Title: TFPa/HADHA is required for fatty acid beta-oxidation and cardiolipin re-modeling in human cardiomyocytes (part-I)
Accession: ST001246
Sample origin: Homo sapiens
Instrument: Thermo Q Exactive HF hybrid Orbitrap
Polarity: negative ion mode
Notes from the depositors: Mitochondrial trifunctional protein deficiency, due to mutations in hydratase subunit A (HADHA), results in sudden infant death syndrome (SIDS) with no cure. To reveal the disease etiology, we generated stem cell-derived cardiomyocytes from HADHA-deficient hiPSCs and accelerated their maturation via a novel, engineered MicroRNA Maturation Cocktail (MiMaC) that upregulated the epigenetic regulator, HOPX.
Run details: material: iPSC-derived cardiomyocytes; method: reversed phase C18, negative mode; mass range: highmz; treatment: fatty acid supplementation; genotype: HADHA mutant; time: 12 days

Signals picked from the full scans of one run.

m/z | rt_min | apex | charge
1802.256 | 5.27 | 4.2e4 | 2
1457.501 | 5.27 | 3.9e4 | 2
1816.272 | 5.27 | 3.8e4 | -
1209.736 | 5.27 | 3.8e4 | -
1627.156 | 5.27 | 3.4e4 | -
1637.079 | 5.27 | 2.1e4 | 2
1466.100 | 5.28 | 7.0e4 | 1
1497.138 | 5.28 | 4.9e4 | -
1776.266 | 5.28 | 3.8e4 | 1
1552.117 | 5.28 | 3.8e4 | -
1624.156 | 5.28 | 3.7e4 | 1
1836.305 | 5.28 | 2.1e4 | -
1419.990 | 5.28 | 2.0e4 | -
1458.507 | 5.28 | 2.0e4 | -
1424.022 | 5.28 | 1.3e5 | -
1571.177 | 5.28 | 9.2e4 | 1
1520.039 | 5.28 | 7.0e4 | 1
1632.119 | 5.28 | 5.1e4 | 1
1419.489 | 5.28 | 2.7e4 | -
1635.164 | 5.28 | 2.5e4 | -
1425.494 | 5.28 | 2.1e4 | -
1995.376 | 5.29 | 1.2e5 | 1
1510.164 | 5.29 | 9.3e4 | 1
1395.067 | 5.29 | 7.5e4 | 1
1497.839 | 5.29 | 4.9e4 | -
1493.116 | 5.29 | 4.6e4 | 1
1247.848 | 5.29 | 4.4e4 | 1
1432.499 | 5.29 | 4.0e4 | 1
1747.728 | 5.29 | 2.0e4 | -
1969.359 | 5.30 | 6.0e4 | 1
1498.289 | 5.30 | 5.4e4 | 1
1684.164 | 5.30 | 2.7e4 | 1
1319.883 | 5.30 | 2.5e4 | 1
1924.919 | 5.30 | 2.2e4 | 2
1422.032 | 5.31 | 1.3e5 | -
1572.119 | 5.31 | 1.1e5 | 1
1287.831 | 5.31 | 1.0e5 | 1
1587.156 | 5.31 | 7.7e4 | -
1348.076 | 5.31 | 7.2e4 | 1
1536.157 | 5.31 | 7.0e4 | 1
